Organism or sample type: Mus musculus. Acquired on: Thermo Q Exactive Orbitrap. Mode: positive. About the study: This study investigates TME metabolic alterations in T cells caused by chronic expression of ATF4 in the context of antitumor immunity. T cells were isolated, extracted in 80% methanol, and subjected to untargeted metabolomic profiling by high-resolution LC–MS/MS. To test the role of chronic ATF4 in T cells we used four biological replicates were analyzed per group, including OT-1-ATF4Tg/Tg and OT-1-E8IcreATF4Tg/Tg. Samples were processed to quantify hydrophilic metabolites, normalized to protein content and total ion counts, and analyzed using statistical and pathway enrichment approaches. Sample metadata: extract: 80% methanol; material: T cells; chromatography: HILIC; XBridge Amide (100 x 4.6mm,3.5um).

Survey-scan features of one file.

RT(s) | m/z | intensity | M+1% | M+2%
388 | 304.248 | 2.1e4 | - | -
390 | 194.009 | 6.5e4 | - | -
390 | 200.128 | 4.8e4 | - | -
390 | 196.007 | 4.4e4 | - | -
390 | 233.117 | 3.7e4 | - | -
390 | 215.175 | 3.0e4 | - | -
392 | 255.207 | 3.8e4 | - | -
392 | 218.121 | 3.7e4 | - | -
393 | 132.097 | 4.1e5 | - | -
393 | 635.523 | 1.5e5 | - | -
393 | 394.289 | 7.7e4 | - | -
393 | 197.973 | 4.0e4 | - | -
393 | 416.348 | 3.4e4 | - | -
393 | 120.093 | 2.4e4 | - | -
395 | 150.128 | 1.4e5 | - | -
395 | 174.132 | 8.0e4 | - | -
395 | 220.133 | 6.1e4 | - | -
395 | 265.143 | 3.7e4 | - | -
395 | 146.117 | 3.6e4 | - | -
395 | 160.116 | 3.2e4 | - | -
395 | 198.149 | 2.7e4 | - | -
397 | 139.123 | 2.0e5 | - | -
397 | 162.112 | 6.6e4 | - | -
397 | 371.825 | 5.1e4 | - | -
397 | 168.092 | 2.7e4 | - | -
398 | 408.816 | 9.9e4 | - | -
398 | 217.154 | 6.2e4 | - | -
398 | 873.570 | 3.2e4 | - | -
402 | 557.052 | 4.2e4 | - | -
402 | 720.017 | 3.7e4 | - | -
402 | 739.986 | 3.2e4 | - | -
402 | 203.081 | 2.9e4 | - | -
404 | 231.170 | 2.0e5 | - | -
404 | 550.063 | 1.1e5 | - | -
404 | 733.994 | 1.0e5 | - | -
404 | 731.998 | 8.9e4 | - | -
404 | 604.064 | 6.4e4 | - | -
404 | 730.000 | 5.2e4 | - | -
404 | 713.115 | 4.0e4 | - | -
404 | 417.554 | 3.9e4 | - | -
404 | 156.081 | 3.7e4 | - | -
404 | 243.170 | 3.6e4 | - | -
404 | 211.984 | 3.6e4 | - | -
404 | 610.054 | 3.2e4 | - | -
404 | 148.042 | 2.7e4 | - | -
404 | 190.086 | 2.5e4 | - | -
404 | 174.076 | 2.3e4 | - | -
405 | 551.061 | 1.7e5 | - | -
405 | 271.165 | 4.8e4 | - | -
405 | 239.139 | 4.5e4 | - | -
405 | 662.059 | 4.5e4 | - | -
405 | 708.072 | 3.8e4 | - | -
405 | 110.096 | 3.2e4 | - | -
405 | 210.124 | 3.2e4 | - | -
405 | 714.563 | 3.0e4 | - | -
405 | 872.573 | 2.9e4 | - | -
405 | 216.142 | 2.6e4 | - | -
405 | 159.100 | 2.1e4 | - | -
407 | 206.092 | 3.5e4 | - | -
409 | 339.048 | 7.8e4 | - | -
409 | 235.152 | 3.9e4 | - | -
409 | 223.108 | 3.7e4 | - | -
409 | 389.056 | 3.6e4 | - | -
409 | 189.087 | 3.2e4 | - | -
410 | 338.050 | 5.4e5 | - | -
410 | 181.037 | 3.7e5 | - | -
410 | 336.053 | 2.7e5 | - | -
410 | 873.072 | 1.9e5 | - | -
410 | 819.071 | 1.7e5 | - | -
410 | 605.062 | 1.6e5 | - | -
410 | 308.275 | 1.5e5 | 35 | -
410 | 821.068 | 1.5e5 | - | -
410 | 365.308 | 1.3e5 | - | -
410 | 817.074 | 9.8e4 | - | -
410 | 391.053 | 8.3e4 | - | -
410 | 870.076 | 7.9e4 | - | -
410 | 71.037 | 7.4e4 | - | -
410 | 658.065 | 7.2e4 | - | -
410 | 88.064 | 6.8e4 | - | -
410 | 603.065 | 6.0e4 | - | -
410 | 419.551 | 5.6e4 | - | -
410 | 503.050 | 5.6e4 | - | -
410 | 495.062 | 4.8e4 | - | -
410 | 874.569 | 4.6e4 | - | -
410 | 447.051 | 4.5e4 | - | -
410 | 199.970 | 3.9e4 | - | -
410 | 711.131 | 3.4e4 | - | -
410 | 77.071 | 3.4e4 | - | -
410 | 549.065 | 3.3e4 | - | -
410 | 208.064 | 3.3e4 | - | -
410 | 230.046 | 3.1e4 | - | -
410 | 174.055 | 2.6e4 | - | -
412 | 707.074 | 5.2e5 | - | -
412 | 340.047 | 4.8e5 | - | -
412 | 144.065 | 3.1e5 | - | -
412 | 721.053 | 2.9e5 | - | -
412 | 285.047 | 2.8e5 | - | -
412 | 552.060 | 2.6e5 | - | -
412 | 874.071 | 2.5e5 | 73 | 53
412 | 553.058 | 2.4e5 | - | -
412 | 446.053 | 2.3e5 | - | -
412 | 342.044 | 2.1e5 | - | -
412 | 872.073 | 2.0e5 | - | -
412 | 554.056 | 2.0e5 | 56 | 39
412 | 444.056 | 2.0e5 | 36 | -
412 | 287.044 | 2.0e5 | - | -
412 | 79.229 | 1.9e5 | - | -
412 | 607.059 | 1.8e5 | 48 | 43
412 | 283.049 | 1.7e5 | - | -
412 | 79.007 | 1.6e5 | - | -
412 | 161.092 | 1.6e5 | - | -
412 | 499.056 | 1.6e5 | - | -
412 | 79.450 | 1.5e5 | - | -
412 | 448.050 | 1.5e5 | - | -
412 | 871.075 | 1.4e5 | - | -
412 | 606.061 | 1.4e5 | - | -
412 | 207.113 | 1.4e5 | - | -
412 | 175.108 | 1.2e5 | - | -
412 | 243.134 | 1.2e5 | - | -
412 | 501.053 | 1.2e5 | - | -
412 | 229.118 | 1.2e5 | - | -
412 | 497.059 | 1.2e5 | - | -
412 | 79.227 | 1.1e5 | - | -
412 | 257.149 | 1.0e5 | - | -
412 | 823.065 | 1.0e5 | - | -
412 | 230.158 | 1.0e5 | - | -
412 | 393.050 | 9.0e4 | - | -
412 | 723.050 | 8.8e4 | - | -
412 | 79.005 | 8.7e4 | - | -
412 | 217.118 | 8.6e4 | - | -
412 | 231.134 | 8.6e4 | - | -
412 | 79.449 | 8.0e4 | - | -
412 | 211.108 | 7.8e4 | - | -
412 | 442.059 | 7.7e4 | - | -
412 | 225.123 | 7.6e4 | - | -
412 | 178.061 | 7.6e4 | - | -
412 | 79.672 | 7.3e4 | - | -
412 | 220.108 | 7.0e4 | - | -
412 | 263.139 | 6.8e4 | - | -
412 | 660.061 | 6.4e4 | - | -
412 | 78.785 | 6.3e4 | - | -
412 | 197.092 | 6.3e4 | - | -
412 | 450.047 | 6.2e4 | - | -
412 | 215.102 | 5.8e4 | - | -
412 | 227.081 | 5.6e4 | - | -
412 | 825.062 | 5.5e4 | - | -
412 | 289.041 | 5.3e4 | - | -
412 | 201.087 | 5.2e4 | - | -
412 | 737.989 | 5.1e4 | - | -
412 | 241.154 | 5.0e4 | - | -
412 | 245.149 | 4.8e4 | - | -
412 | 418.553 | 4.6e4 | - | -
412 | 344.041 | 4.3e4 | - | -
412 | 79.671 | 4.1e4 | - | -
412 | 183.035 | 4.1e4 | - | -
412 | 286.176 | 4.1e4 | - | -
412 | 105.090 | 3.8e4 | - | -
412 | 78.784 | 3.7e4 | - | -
412 | 214.118 | 3.6e4 | - | -
412 | 157.061 | 3.6e4 | - | -
412 | 259.165 | 3.5e4 | - | -
412 | 324.191 | 3.3e4 | - | -
412 | 232.044 | 3.2e4 | - | -
412 | 132.122 | 2.8e4 | - | -
412 | 118.050 | 2.6e4 | - | -
412 | 79.894 | 2.6e4 | - | -
412 | 125.043 | 2.3e4 | - | -
412 | 273.181 | 2.2e4 | - | -
414 | 189.123 | 4.0e5 | - | -
414 | 215.139 | 3.0e5 | - | -
414 | 171.076 | 2.6e5 | 10 | -
414 | 227.139 | 2.5e5 | 13 | -
414 | 251.127 | 2.2e5 | 16 | -
414 | 735.992 | 9.9e4 | - | -
414 | 227.102 | 9.5e4 | - | -
414 | 219.134 | 8.7e4 | - | -
414 | 231.112 | 6.0e4 | - | -
414 | 261.123 | 5.9e4 | - | -
414 | 201.123 | 5.7e4 | - | -
414 | 183.076 | 5.4e4 | - | -
414 | 167.037 | 5.1e4 | - | -
414 | 328.222 | 4.7e4 | - | -
414 | 213.066 | 4.5e4 | - | -
414 | 192.102 | 4.4e4 | - | -
414 | 191.102 | 4.3e4 | - | -
414 | 91.966 | 4.0e4 | - | -
414 | 314.207 | 4.0e4 | - | -
414 | 169.061 | 3.9e4 | - | -
414 | 337.051 | 3.7e4 | - | -
414 | 208.097 | 3.4e4 | - | -
414 | 223.144 | 2.9e4 | - | -
414 | 216.123 | 2.9e4 | - | -
414 | 279.170 | 2.9e4 | - | -
414 | 182.117 | 2.7e4 | - | -
414 | 270.145 | 2.7e4 | - | -
414 | 148.080 | 2.4e4 | - | -
414 | 191.081 | 2.3e4 | - | -
415 | 113.034 | 6.9e4 | - | -
415 | 164.045 | 5.4e4 | - | -
415 | 245.186 | 4.3e4 | - | -
415 | 146.027 | 4.3e4 | - | -
415 | 202.107 | 3.9e4 | - | -
415 | 213.087 | 3.5e4 | - | -
415 | 221.092 | 2.3e4 | - | -
417 | 233.149 | 7.3e4 | - | -
417 | 144.982 | 4.9e4 | - | -
417 | 237.123 | 4.6e4 | - | -
417 | 205.118 | 3.7e4 | - | -
417 | 326.207 | 3.7e4 | - | -
417 | 204.142 | 3.4e4 | - | -
417 | 240.134 | 2.8e4 | - | -
417 | 342.181 | 2.6e4 | - | -
419 | 132.097 | 4.1e5 | - | -
419 | 124.039 | 3.4e5 | - | -
419 | 253.227 | 2.3e5 | - | -
419 | 174.112 | 1.6e5 | - | -
419 | 154.086 | 1.2e5 | - | -
419 | 134.027 | 7.2e4 | - | -
419 | 166.080 | 5.4e4 | - | -
419 | 269.128 | 2.6e4 | - | -
419 | 212.139 | 2.4e4 | - | -
420 | 141.999 | 1.1e5 | - | -
420 | 158.081 | 9.5e4 | - | -
420 | 178.134 | 5.9e4 | - | -
420 | 209.128 | 5.1e4 | - | -
420 | 83.058 | 4.4e4 | - | -
420 | 153.066 | 4.1e4 | - | -
420 | 195.076 | 3.8e4 | - | -
420 | 244.190 | 3.8e4 | - | -
420 | 189.102 | 3.2e4 | - | -
420 | 123.079 | 2.5e4 | - | -
420 | 184.097 | 2.4e4 | - | -
422 | 358.301 | 1.5e5 | 47 | -
422 | 358.206 | 6.6e4 | - | -
422 | 313.284 | 3.5e4 | - | -
422 | 236.139 | 2.8e4 | - | -
424 | 216.098 | 2.4e5 | - | -
424 | 314.180 | 2.0e5 | - | -
424 | 178.122 | 1.6e5 | - | -
424 | 351.293 | 1.4e5 | 57 | -
424 | 246.170 | 1.4e5 | - | -
424 | 137.107 | 9.8e4 | - | -
424 | 393.173 | 9.1e4 | - | -
424 | 176.164 | 8.7e4 | - | -
424 | 301.267 | 7.3e4 | 34 | -
424 | 112.050 | 5.8e4 | - | -
424 | 247.166 | 5.6e4 | - | -
424 | 364.853 | 5.3e4 | - | -
424 | 161.107 | 5.2e4 | - | -
424 | 300.779 | 4.7e4 | - | -
424 | 83.063 | 4.6e4 | - | -
424 | 166.093 | 4.5e4 | - | -
424 | 228.195 | 4.4e4 | - | -
424 | 195.977 | 4.3e4 | - | -
424 | 228.097 | 4.1e4 | - | -
424 | 180.077 | 3.5e4 | - | -
424 | 188.139 | 3.2e4 | - | -
424 | 146.980 | 2.8e4 | - | -
424 | 118.094 | 2.6e4 | - | -
424 | 136.087 | 2.5e4 | - | -
424 | 99.092 | 2.4e4 | - | -
426 | 185.128 | 3.8e5 | 9 | -
426 | 237.196 | 2.1e5 | - | -
426 | 319.136 | 1.2e5 | - | -
426 | 160.133 | 1.0e5 | - | -
426 | 359.341 | 8.6e4 | - | -
426 | 230.211 | 6.8e4 | - | -
426 | 206.175 | 5.7e4 | - | -
426 | 115.123 | 5.1e4 | - | -
426 | 242.186 | 4.5e4 | - | -
426 | 224.139 | 4.3e4 | - | -
426 | 142.086 | 3.8e4 | - | -
426 | 195.149 | 3.6e4 | - | -
426 | 110.096 | 3.6e4 | - | -
426 | 140.081 | 3.3e4 | - | -
426 | 225.196 | 3.2e4 | - | -
426 | 256.175 | 3.2e4 | - | -
427 | 129.074 | 4.2e4 | - | -
427 | 288.253 | 4.0e4 | - | -
427 | 138.055 | 3.3e4 | - | -
427 | 140.070 | 3.2e4 | - | -
429 | 157.133 | 5.0e4 | - | -
429 | 196.133 | 4.4e4 | - | -
429 | 166.054 | 3.5e4 | - | -
429 | 184.133 | 3.2e4 | - | -
429 | 364.816 | 2.7e4 | - | -
429 | 112.076 | 2.6e4 | - | -
431 | 257.222 | 5.2e5 | 13 | -
431 | 270.154 | 2.6e5 | - | -
431 | 269.222 | 2.5e5 | 16 | -
431 | 275.110 | 2.4e5 | - | -
431 | 271.238 | 2.0e5 | - | -
431 | 299.232 | 1.7e5 | - | -
431 | 172.097 | 1.7e5 | - | -
431 | 329.279 | 1.3e5 | - | -
431 | 203.102 | 1.2e5 | - | -
431 | 316.175 | 9.3e4 | - | -
431 | 253.191 | 8.6e4 | - | -
431 | 391.072 | 6.7e4 | - | -
431 | 184.108 | 6.0e4 | - | -
431 | 365.808 | 5.8e4 | - | -
431 | 253.128 | 5.3e4 | - | -
431 | 241.264 | 4.2e4 | - | -
431 | 222.112 | 3.9e4 | - | -
431 | 165.113 | 3.7e4 | - | -
431 | 687.212 | 3.6e4 | - | -
431 | 154.061 | 3.5e4 | - | -
431 | 159.076 | 3.4e4 | - | -
431 | 313.248 | 3.4e4 | - | -
431 | 206.139 | 3.2e4 | - | -
431 | 170.129 | 2.9e4 | - | -
431 | 198.123 | 2.7e4 | - | -
431 | 134.071 | 2.3e4 | - | -
432 | 150.977 | 4.1e5 | - | -
432 | 166.951 | 3.4e5 | - | -
432 | 291.084 | 2.4e5 | - | -
432 | 379.822 | 1.5e5 | 74 | -
432 | 135.003 | 1.5e5 | - | -
432 | 160.097 | 9.9e4 | - | -
432 | 216.159 | 8.5e4 | - | -
432 | 340.295 | 6.4e4 | - | -
432 | 311.232 | 6.2e4 | - | -
432 | 285.180 | 5.6e4 | - | -
432 | 289.186 | 5.5e4 | - | -
432 | 231.124 | 5.2e4 | - | -
432 | 168.949 | 4.1e4 | - | -
432 | 214.143 | 3.6e4 | - | -
432 | 137.046 | 3.1e4 | - | -
432 | 85.084 | 3.1e4 | - | -
432 | 153.138 | 2.5e4 | - | -
432 | 65.019 | 2.5e4 | - | -
432 | 373.807 | 2.4e4 | - | -
434 | 322.788 | 2.2e5 | 31 | -
434 | 170.854 | 7.3e4 | - | -
434 | 323.262 | 6.0e4 | - | -
434 | 202.144 | 5.5e4 | - | -
434 | 166.093 | 4.3e4 | - | -
434 | 256.202 | 3.9e4 | - | -
434 | 158.154 | 3.4e4 | - | -
436 | 242.099 | 1.7e5 | - | -
436 | 372.814 | 1.4e5 | 42 | -
436 | 190.144 | 1.2e5 | - | -
436 | 258.074 | 1.2e5 | - | -
436 | 278.171 | 9.3e4 | - | -
436 | 359.309 | 9.0e4 | - | -
436 | 121.974 | 5.0e4 | - | -
436 | 228.813 | 2.7e4 | - | -
436 | 152.975 | 2.6e4 | - | -
436 | 223.144 | 2.1e4 | - | -
437 | 231.084 | 3.6e5 | - | -
437 | 96.922 | 3.4e5 | - | -
437 | 255.206 | 2.3e5 | - | -
437 | 247.058 | 2.1e5 | - | -
437 | 359.779 | 1.8e5 | 42 | -
437 | 174.149 | 1.7e5 | - | -
437 | 302.275 | 1.1e5 | - | -
437 | 98.919 | 1.0e5 | - | -
437 | 226.128 | 8.5e4 | - | -
437 | 80.948 | 8.1e4 | - | -
437 | 183.124 | 4.2e4 | - | -
437 | 190.097 | 4.1e4 | - | -
437 | 138.128 | 3.5e4 | - | -
437 | 150.091 | 3.3e4 | - | -
437 | 82.945 | 2.7e4 | - | -
437 | 75.100 | 2.7e4 | - | -
437 | 191.081 | 2.4e4 | - | -
439 | 146.117 | 1.4e5 | - | -
439 | 123.092 | 6.0e4 | - | -
439 | 241.191 | 5.6e4 | - | -
439 | 208.097 | 3.0e4 | - | -
441 | 243.206 | 1.7e5 | - | -
441 | 213.196 | 1.4e5 | - | -
441 | 168.102 | 1.1e5 | - | -
441 | 186.828 | 5.4e4 | - | -
441 | 246.784 | 4.8e4 | - | -
441 | 244.786 | 4.4e4 | - | -
441 | 168.092 | 3.7e4 | - | -
441 | 154.880 | 3.4e4 | - | -
441 | 126.091 | 2.5e4 | - | -
441 | 137.065 | 2.1e4 | - | -
442 | 136.112 | 5.3e5 | 7 | -
442 | 402.211 | 2.3e5 | 19 | -
442 | 297.290 | 6.7e4 | - | -
442 | 172.851 | 5.5e4 | - | -
442 | 270.110 | 5.1e4 | - | -
442 | 130.097 | 5.1e4 | - | -
442 | 117.114 | 3.9e4 | - | -
442 | 414.214 | 3.6e4 | - | -
442 | 186.087 | 2.6e4 | - | -
444 | 187.180 | 5.0e4 | - | -
444 | 199.039 | 3.7e4 | - | -
444 | 190.127 | 3.5e4 | - | -
444 | 189.102 | 2.6e4 | - | -
444 | 218.150 | 2.6e4 | - | -
444 | 216.122 | 2.5e4 | - | -
444 | 320.716 | 2.2e4 | - | -
444 | 105.070 | 2.1e4 | - | -
446 | 165.051 | 5.4e5 | - | -
446 | 241.049 | 3.5e5 | - | -
446 | 318.190 | 3.1e5 | - | -
